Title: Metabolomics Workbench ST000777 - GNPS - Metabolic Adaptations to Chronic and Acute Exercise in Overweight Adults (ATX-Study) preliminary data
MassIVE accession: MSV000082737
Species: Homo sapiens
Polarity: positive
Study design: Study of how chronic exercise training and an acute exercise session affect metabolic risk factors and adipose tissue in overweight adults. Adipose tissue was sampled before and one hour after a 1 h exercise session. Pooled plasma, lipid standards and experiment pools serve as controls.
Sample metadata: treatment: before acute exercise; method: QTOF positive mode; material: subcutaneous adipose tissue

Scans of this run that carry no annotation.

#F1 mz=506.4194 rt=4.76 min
[88.111  64; 123.117  12; 124.123  10; 366.328  12; 367.342  15; 432.380  14; 433.382  77; 433.403  11; 446.368  10; 506.414  100]

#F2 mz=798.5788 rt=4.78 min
[149.025  19; 167.031  3; 184.073  19; 279.158  7; 279.171  3; 391.284  100; 408.306  3; 798.587  34]

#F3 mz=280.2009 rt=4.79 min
[88.114  7; 98.978  100; 99.978  48; 113.065  19; 126.091  8; 149.022  36; 150.029  40; 154.059  14; 158.998  50; 159.035  46; 159.999  37; 160.036  66; 178.015  10; 197.127  15; 197.142  10; 201.043  31; 202.045  67; 219.086  16; 220.058  56; 220.098  71; 238.156  11; 239.136  6]

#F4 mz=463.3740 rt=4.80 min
[88.111  6; 177.091  35; 179.068  27; 337.350  49; 403.361  100; 428.375  55; 430.088  41; 445.359  49; 445.381  21]

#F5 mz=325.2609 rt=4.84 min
[59.065  27; 88.110  70; 181.067  24; 223.107  52; 242.193  41; 264.947  100; 264.997  29; 280.101  15; 283.166  89]

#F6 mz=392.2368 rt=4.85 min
[71.087  4; 113.134  4; 114.137  2; 121.030  2; 149.024  100; 150.027  41; 167.034  14; 168.035  8; 262.149  5; 271.938  6; 279.164  5; 280.166  11]

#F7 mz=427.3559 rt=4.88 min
[69.072  2; 88.118  4; 89.120  4; 100.117  6; 137.096  3; 145.098  3; 149.097  2; 165.089  43; 189.087  8; 191.105  9; 205.126  21; 219.134  3; 231.149  7; 237.143  4; 303.231  3; 323.016  12; 345.268  3; 410.337  31; 427.353  100]

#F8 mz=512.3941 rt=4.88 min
[89.062  4; 125.062  6; 133.086  3; 155.064  4; 315.301  3; 327.196  19; 375.322  12; 391.354  15; 391.374  2; 399.319  5; 407.358  40; 417.336  14; 421.363  14; 431.350  3; 435.345  43; 435.374  5; 449.362  7; 477.357  12; 495.350  5; 495.376  17; 495.399  5; 512.401  100]

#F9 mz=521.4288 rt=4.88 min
[59.069  3; 521.425  100]

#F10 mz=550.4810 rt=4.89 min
[88.113  31; 318.111  7; 378.126  4; 490.250  14; 490.293  4; 533.370  7; 550.484  100]

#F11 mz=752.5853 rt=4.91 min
[184.071  5; 227.202  27; 299.260  7; 361.225  25; 362.231  2; 362.242  6; 752.581  100]

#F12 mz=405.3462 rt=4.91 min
[127.093  12; 149.019  13; 149.031  40; 240.967  51; 345.030  82; 405.349  100]

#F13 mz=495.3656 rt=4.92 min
[115.040  3; 125.059  10; 139.078  3; 153.054  14; 157.048  4; 169.054  7; 363.329  3; 413.264  51; 419.324  3; 419.351  100; 419.385  3; 495.366  66]

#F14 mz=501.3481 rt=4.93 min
[375.967  95; 380.942  48; 413.261  100; 441.346  26]

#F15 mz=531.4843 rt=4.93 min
[123.115  2; 200.972  1; 351.143  3; 458.401  14; 531.485  100]

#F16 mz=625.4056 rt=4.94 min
[79.056  3; 105.069  10; 625.415  100]

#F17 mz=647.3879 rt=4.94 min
[88.116  3; 617.183  9; 647.387  100]

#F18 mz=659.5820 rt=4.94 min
[88.113  1; 102.131  9; 413.268  1; 558.448  1; 560.473  10; 659.581  100]

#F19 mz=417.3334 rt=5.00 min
[88.116  20; 151.076  16; 152.081  24; 177.089  12; 178.099  12; 335.112  5; 335.129  11; 417.331  100]

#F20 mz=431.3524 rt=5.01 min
[88.108  2; 89.117  3; 102.128  3; 167.069  4; 189.091  5; 193.092  4; 266.908  3; 371.222  5; 413.345  2; 431.354  100]

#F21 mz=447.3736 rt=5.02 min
[57.079  3; 139.072  9; 140.073  7; 149.015  3; 159.120  2; 164.154  2; 165.109  5; 167.071  4; 193.089  5; 195.092  5; 290.294  7; 291.297  11; 307.298  8; 308.300  3; 327.005  6; 391.316  6; 419.386  8; 429.391  100]

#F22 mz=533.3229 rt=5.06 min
[143.116  3; 143.153  5; 533.326  100]

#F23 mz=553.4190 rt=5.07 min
[59.062  10; 59.074  5; 88.109  4; 553.415  100]

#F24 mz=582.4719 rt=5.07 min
[59.062  2; 88.113  69; 582.470  100]

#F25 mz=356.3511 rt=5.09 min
[57.074  5; 73.030  11; 88.113  2; 89.062  7; 100.113  6; 121.067  11; 133.086  11; 139.074  2; 147.084  3; 165.091  21; 177.113  4; 183.103  2; 205.106  3; 227.128  100; 253.148  4; 268.268  2; 283.176  27; 283.263  32; 311.168  20; 339.169  4; 339.251  12; 356.350  84]

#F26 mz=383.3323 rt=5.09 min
[88.113  3; 172.975  5; 271.162  3; 322.968  11; 322.991  15; 383.328  100]

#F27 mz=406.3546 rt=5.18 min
[81.072  3; 84.085  2; 86.104  1; 88.114  6; 123.119  6; 140.072  2; 149.023  6; 150.029  2; 207.034  2; 222.082  2; 223.059  5; 242.000  5; 285.949  4; 301.135  3; 319.176  2; 323.125  3; 323.175  2; 344.189  3; 388.305  2; 389.131  3; 389.273  9; 406.355  100]

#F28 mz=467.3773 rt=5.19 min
[84.079  39; 89.115  40; 100.109  11; 111.080  27; 155.077  43; 302.029  45; 346.953  48; 379.344  50; 380.215  33; 380.248  33; 381.348  100; 422.377  70; 449.353  36]

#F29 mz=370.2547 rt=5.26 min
[73.030  7; 89.059  4; 131.033  5; 135.926  3; 162.953  6; 219.089  5; 223.095  3; 239.146  7; 241.109  2; 262.257  7; 297.145  2; 309.927  2; 325.146  20; 361.256  9; 370.255  100]

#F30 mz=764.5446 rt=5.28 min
[340.285  5; 413.268  2; 575.503  100; 579.533  91; 616.181  18; 617.185  74; 704.279  3; 718.454  2; 723.529  2; 747.506  11; 747.558  3]

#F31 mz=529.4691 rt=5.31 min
[123.120  1; 139.122  5; 300.280  1; 456.378  24; 469.283  5; 469.358  7; 469.380  2; 529.472  100]

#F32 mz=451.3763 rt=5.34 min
[59.062  41; 59.067  18; 177.090  26; 391.312  39; 409.325  100]

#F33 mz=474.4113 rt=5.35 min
[84.082  11; 121.070  7; 229.178  27; 257.213  10; 285.247  5; 414.274  100; 439.368  6; 439.384  19; 474.416  26]

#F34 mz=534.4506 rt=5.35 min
[88.113  78; 106.092  4; 143.116  4; 144.154  7; 397.026  11; 397.044  7; 411.091  15; 414.318  15; 439.117  20; 534.447  100]

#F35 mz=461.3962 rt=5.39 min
[83.092  4; 109.105  5; 137.097  2; 139.072  5; 153.045  3; 175.110  1; 177.091  4; 191.141  4; 373.304  2; 411.347  2; 419.354  21; 429.368  39; 443.355  7; 443.390  9; 461.403  100]

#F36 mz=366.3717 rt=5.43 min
[83.092  3; 88.113  40; 100.113  4; 123.118  3; 125.095  4; 127.088  4; 139.019  6; 171.140  5; 181.097  3; 201.045  5; 223.108  4; 279.093  100; 306.165  9; 349.352  39]

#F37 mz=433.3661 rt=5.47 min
[57.075  2; 69.072  3; 107.082  3; 127.078  5; 149.028  1; 163.158  6; 166.061  3; 168.079  2; 307.298  15; 313.052  4; 415.336  1; 433.368  100]

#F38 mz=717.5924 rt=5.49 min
[184.072  39; 271.113  2; 618.165  3; 717.584  100]

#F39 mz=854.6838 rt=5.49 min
[113.129  2; 149.024  27; 167.036  9; 184.068  3; 261.144  3; 279.165  21; 391.286  88; 408.309  3; 429.378  39; 447.344  15; 447.381  3; 447.405  6; 463.237  3; 577.516  100; 711.536  6; 767.462  23; 794.532  14; 837.541  4; 854.690  17]

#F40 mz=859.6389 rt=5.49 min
[413.267  100; 469.363  24; 519.484  5; 799.489  5; 859.646  48]

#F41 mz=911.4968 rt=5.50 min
[327.274  1; 343.194  2; 399.208  2; 445.191  1; 519.478  4; 519.499  5; 520.475  2; 520.497  12; 521.493  11; 607.267  4; 911.497  100]

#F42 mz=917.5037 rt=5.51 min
[286.987  12; 469.366  24; 470.329  1; 470.350  2; 470.373  36; 471.379  14; 640.543  10; 854.481  1; 917.508  100]

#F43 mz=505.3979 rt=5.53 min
[59.063  100; 366.382  56; 447.379  62; 488.470  22]

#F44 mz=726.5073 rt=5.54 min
[146.979  2; 184.068  1; 208.143  2; 335.256  4; 336.115  2; 336.134  2; 336.207  1; 413.261  1; 521.480  2; 543.429  14; 543.472  2; 667.423  4; 667.442  8; 667.477  8; 667.512  3; 726.500  100]

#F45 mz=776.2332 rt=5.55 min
[184.069  12; 207.032  5; 281.048  23; 341.016  21; 355.069  22; 371.087  18; 371.101  23; 429.082  32; 429.101  6; 445.113  25; 445.135  6; 519.138  5; 519.473  6; 519.493  5; 590.524  11; 591.530  12; 593.442  15; 593.463  11; 616.188  9; 717.443  15; 741.186  33; 776.240  100]

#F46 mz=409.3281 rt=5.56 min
[57.075  6; 114.135  8; 149.024  100; 150.028  68; 168.036  21; 280.167  7; 392.287  75]

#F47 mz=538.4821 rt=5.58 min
[88.114  61; 151.073  3; 165.089  2; 264.262  17; 265.177  6; 279.199  4; 303.238  3; 391.321  2; 409.333  16; 433.377  3; 451.349  5; 451.377  37; 520.517  5; 538.477  100]

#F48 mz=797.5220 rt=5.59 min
[207.995  3; 339.285  3; 339.295  3; 441.256  4; 446.393  4; 450.000  1; 459.243  11; 519.487  61; 520.510  2; 612.543  4; 650.154  2; 712.531  2; 737.393  3; 797.525  100]

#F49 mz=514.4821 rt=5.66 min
[59.068  1; 88.113  49; 123.115  1; 133.091  1; 145.102  2; 155.071  4; 155.104  2; 328.203  8; 329.204  5; 413.266  22; 419.351  6; 436.370  4; 441.355  4; 454.393  19; 454.417  2; 456.335  3; 497.283  4; 497.417  12; 514.484  100]

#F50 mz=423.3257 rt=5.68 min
[81.073  5; 137.131  9; 165.089  51; 205.112  8; 205.123  6; 214.989  16; 249.131  8; 423.320  100]

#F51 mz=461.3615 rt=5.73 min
[57.070  4; 149.021  15; 183.066  10; 345.310  9; 419.348  100; 443.337  15; 461.364  80]

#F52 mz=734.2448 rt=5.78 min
[184.073  8; 609.248  4; 616.171  100; 616.231  6; 638.134  2; 674.218  25; 699.564  9]

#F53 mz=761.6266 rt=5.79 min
[184.073  32; 575.464  3; 576.504  17; 578.513  3; 703.577  100]

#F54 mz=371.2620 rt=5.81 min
[88.114  22; 223.093  52; 228.135  18; 362.264  100]

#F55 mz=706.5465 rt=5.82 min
[125.000  3; 184.073  100; 185.076  36; 186.078  28; 187.080  4; 688.573  6]

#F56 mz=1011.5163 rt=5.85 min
[143.118  12; 143.154  85; 891.336  8; 891.383  2; 951.338  14; 951.384  2; 1011.507  100]

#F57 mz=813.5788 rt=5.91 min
[341.306  5; 342.309  5; 627.533  13; 628.537  100]

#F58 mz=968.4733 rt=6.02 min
[100.114  1; 545.210  1; 791.343  2; 869.371  29; 908.413  1; 968.484  100]

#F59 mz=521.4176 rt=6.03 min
[121.029  4; 163.042  7; 181.048  7; 181.057  11; 213.077  5; 431.357  22; 433.340  31; 465.332  11; 465.359  100; 489.379  12]

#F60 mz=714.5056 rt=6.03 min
[184.073  27; 313.268  3; 573.486  100; 599.504  7; 714.515  73]

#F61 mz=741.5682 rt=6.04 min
[184.073  8; 185.074  1; 556.519  1; 557.504  1; 558.514  4; 599.508  3; 600.504  32; 681.480  1; 681.501  1; 682.500  11; 728.503  1; 728.533  1; 741.558  100]

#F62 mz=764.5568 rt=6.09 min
[184.073  12; 579.534  100; 623.500  9; 706.535  10; 764.549  90]

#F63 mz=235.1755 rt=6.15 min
[86.099  22; 179.105  15; 235.173  100]
